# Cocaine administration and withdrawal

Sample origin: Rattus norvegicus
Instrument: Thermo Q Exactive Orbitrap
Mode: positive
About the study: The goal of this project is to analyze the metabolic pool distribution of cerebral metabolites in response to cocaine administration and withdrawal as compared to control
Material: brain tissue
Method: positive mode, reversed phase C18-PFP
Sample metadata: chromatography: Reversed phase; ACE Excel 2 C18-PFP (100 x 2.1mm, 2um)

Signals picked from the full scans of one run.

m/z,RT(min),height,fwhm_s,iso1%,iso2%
423.2,5.16,3.9e4,8,-,-
575.4,5.16,3.7e4,3,-,-
555.6,5.16,3.6e4,2,-,-
628.3,5.16,3.4e4,2,-,-
321.3,5.16,3.4e4,3,-,-
541.5,5.16,3.3e4,6,-,-
590.6,5.16,3.2e4,4,-,-
294.1,5.17,8.4e4,2,-,-
482.3,5.17,3.8e4,3,-,-
382.2,5.17,3.5e4,5,-,-
387.3,5.17,3.5e4,5,-,-
88.2,5.17,3.2e4,23,-,-
642.2,5.18,1.0e5,3,-,-
611.5,5.18,5.9e4,3,-,-
440.8,5.18,5.0e4,3,-,-
431.3,5.18,4.8e4,2,-,-
457.3,5.18,3.1e4,3,-,-
249.2,5.19,5.8e4,4,-,-
533.4,5.19,3.8e4,3,-,-
274.2,5.20,4.7e4,12,-,-
365.2,5.20,4.6e4,3,-,-
783.9,5.20,3.2e4,8,-,-
360.1,5.21,7.9e4,2,-,-
319.2,5.21,5.0e4,2,-,-
314.1,5.22,1.1e5,3,-,-
315.1,5.22,4.2e4,3,-,-
268.1,5.23,6.5e4,3,-,-
255.3,5.23,4.9e4,3,-,-
329.3,5.23,1.1e5,2,-,-
449.9,5.23,6.8e4,2,-,-
445.3,5.23,5.4e4,2,-,-
425.3,5.23,4.7e4,2,-,-
641.4,5.23,4.5e4,3,-,-
461.2,5.24,9.1e4,2,39,-
463.3,5.24,5.6e4,2,-,-
96.1,5.24,5.5e4,7,-,-
476.0,5.24,5.4e4,2,42,-
450.2,5.24,5.1e4,4,-,-
422.2,5.24,5.0e4,2,-,-
429.3,5.24,3.4e4,2,-,-
420.0,5.25,4.6e4,3,-,-
219.3,5.25,7.3e4,2,-,-
149.2,5.25,5.8e4,3,-,-
646.1,5.25,5.7e4,2,61,-
191.2,5.25,4.9e4,5,-,-
714.2,5.25,3.5e4,3,-,-
301.2,5.26,1.3e5,3,-,-
339.3,5.26,1.2e5,2,-,-
271.2,5.26,8.4e4,2,-,-
254.6,5.26,6.5e4,4,-,-
299.2,5.26,6.0e4,2,-,-
578.7,5.26,3.8e4,3,-,-
338.0,5.27,5.5e4,2,-,-
538.2,5.27,5.2e4,3,52,-
620.9,5.27,4.0e4,12,-,-
638.3,5.27,3.6e4,7,-,-
543.4,5.27,3.6e4,4,-,-
315.2,5.27,3.4e4,8,-,-
494.9,5.27,3.4e4,2,-,-
399.2,5.27,7.3e4,2,-,-
360.3,5.27,3.5e4,3,-,-
653.1,5.28,4.6e4,2,-,-
377.1,5.28,3.3e4,4,-,-
340.2,5.29,9.8e4,2,-,-
345.3,5.29,6.0e4,2,-,-
264.1,5.29,4.2e4,3,-,-
402.3,5.29,3.4e4,5,-,-
522.7,5.30,7.0e4,2,52,-
310.2,5.30,4.7e4,3,-,-
269.0,5.30,4.3e4,16,-,-
239.2,5.30,3.7e4,7,-,-
308.2,5.30,3.6e4,8,-,-
619.5,5.30,3.6e4,7,-,-
372.2,5.31,3.7e4,9,-,-
207.2,5.32,4.4e4,3,-,-
428.2,5.32,3.2e4,4,-,-
257.0,5.32,1.1e5,3,26,-
689.3,5.32,6.8e4,5,49,-
718.3,5.32,6.0e4,2,58,-
485.3,5.32,3.6e4,8,-,-
881.8,5.32,3.6e4,3,-,-
358.2,5.32,3.4e4,10,-,-
907.6,5.32,3.3e4,5,-,-
396.2,5.33,4.1e4,4,-,-
572.4,5.33,3.5e4,8,-,-
357.1,5.33,3.3e4,11,-,-
551.8,5.34,6.8e4,3,-,-
295.3,5.34,6.5e4,4,-,-
287.0,5.34,5.2e4,3,-,-
297.2,5.34,4.1e4,3,-,-
465.2,5.34,3.4e4,9,-,-
550.8,5.35,1.0e5,3,-,-
309.3,5.35,6.2e4,2,-,-
312.3,5.35,6.2e4,2,-,-
608.4,5.35,5.6e4,7,-,-
620.5,5.35,4.9e4,5,-,-
317.3,5.35,4.0e4,3,-,-
303.3,5.35,3.8e4,4,-,-
623.4,5.35,3.5e4,5,-,-
444.3,5.35,7.4e4,5,-,-
